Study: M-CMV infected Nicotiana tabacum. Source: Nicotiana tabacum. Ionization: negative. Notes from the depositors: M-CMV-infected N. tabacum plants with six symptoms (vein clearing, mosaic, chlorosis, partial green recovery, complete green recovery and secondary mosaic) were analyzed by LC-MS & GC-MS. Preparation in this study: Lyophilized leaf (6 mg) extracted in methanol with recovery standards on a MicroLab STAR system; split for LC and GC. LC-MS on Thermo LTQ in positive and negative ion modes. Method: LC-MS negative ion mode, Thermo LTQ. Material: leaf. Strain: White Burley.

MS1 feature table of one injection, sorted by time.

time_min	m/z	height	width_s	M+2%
4.34	502.8	6.8e2	3	-
4.34	565.2	6.3e2	3	-
4.34	238.3	5.8e2	5	-
4.34	471.3	3.2e3	3	-
4.34	382.9	2.3e3	1	-
4.34	176.1	9.2e2	10	-
4.34	374.3	6.0e2	5	-
4.35	144.2	3.5e3	14	-
4.35	471.0	2.6e3	3	-
4.35	356.9	1.6e3	12	-
4.35	264.4	1.1e3	4	-
4.35	258.9	1.1e3	13	-
4.35	386.7	9.2e2	4	-
4.35	753.8	7.0e2	5	-
4.35	84.1	6.5e2	17	-
4.35	417.1	6.2e2	12	-
4.36	372.8	1.6e3	9	-
4.36	257.1	1.4e3	4	-
4.36	465.0	9.8e2	5	-
4.36	445.2	9.3e2	3	-
4.36	414.7	7.7e2	5	-
4.36	410.6	6.9e2	6	-
4.36	450.3	6.7e2	6	-
4.36	371.5	6.3e2	8	-
4.36	516.8	6.1e2	7	-
4.37	106.2	3.4e3	6	-
4.37	236.2	1.2e3	7	-
4.37	370.6	1.0e3	5	-
4.37	352.9	7.8e2	12	-
4.38	835.4	1.1e3	2	-
4.38	412.5	8.6e2	4	-
4.38	309.0	7.2e2	10	-
4.38	233.1	7.1e2	8	-
4.38	361.3	6.7e2	5	-
4.38	714.4	6.5e2	4	-
4.38	664.4	5.9e2	5	-
4.38	466.4	5.9e2	2	-
4.38	368.3	1.5e3	2	-
4.38	399.2	1.3e3	3	-
4.38	429.3	7.0e2	3	-
4.38	344.3	7.0e2	6	-
4.38	594.7	6.5e2	8	-
4.38	592.7	6.0e2	5	-
4.39	264.9	1.1e3	8	-
4.39	817.9	7.5e2	5	-
4.39	579.1	7.4e2	6	-
4.39	455.3	7.3e2	5	-
4.39	643.9	6.4e2	3	-
4.39	917.4	5.8e2	3	-
4.40	392.0	1.3e3	4	-
4.40	703.5	1.1e3	3	-
4.40	534.8	1.1e3	4	-
4.40	448.6	8.8e2	12	-
4.40	450.7	8.7e2	11	-
4.40	889.7	8.7e2	3	-
4.40	533.7	8.1e2	4	-
4.41	413.0	4.9e3	2	-
4.41	365.1	3.6e3	2	-
4.41	435.1	2.8e3	4	-
4.41	367.1	2.1e3	2	-
4.41	391.2	1.5e3	3	-
4.41	409.3	1.3e3	4	-
4.41	540.8	1.2e3	3	-
4.41	449.0	1.2e3	3	-
4.41	434.4	9.8e2	2	-
4.41	649.2	8.7e2	3	-
4.41	657.5	7.9e2	1	-
4.41	555.2	7.8e2	3	-
4.41	251.9	7.7e2	6	-
4.41	730.6	7.2e2	6	-
4.41	694.6	6.7e2	2	-
4.41	719.6	6.3e2	5	-
4.42	671.7	2.3e3	3	-
4.42	669.6	1.7e3	3	-
4.42	521.4	1.5e3	8	-
4.42	725.5	1.1e3	7	-
4.42	222.3	8.1e2	2	-
4.42	867.4	7.5e2	5	-
4.42	507.0	7.2e2	3	-
4.42	743.6	6.6e2	6	-
4.42	495.8	6.5e2	5	-
4.42	538.3	6.5e2	3	-
4.42	625.1	6.1e2	9	-
4.42	510.8	6.0e2	7	-
4.42	671.5	2.2e3	3	-
4.42	825.4	9.0e2	3	-
4.42	425.4	6.7e2	5	-
4.42	707.2	6.4e2	6	-
4.43	321.1	8.3e2	2	-
4.43	415.2	6.5e2	3	-
4.43	612.0	6.2e2	3	-
4.43	403.0	6.0e2	2	-
4.43	459.3	5.8e2	5	-
4.44	206.3	1.0e3	4	-
4.44	478.7	7.9e2	3	-
4.44	511.9	6.8e2	6	-
4.44	404.0	6.7e2	12	-
4.44	744.8	6.1e2	3	-
4.45	715.0	2.6e3	2	-
4.45	309.2	2.4e3	2	-
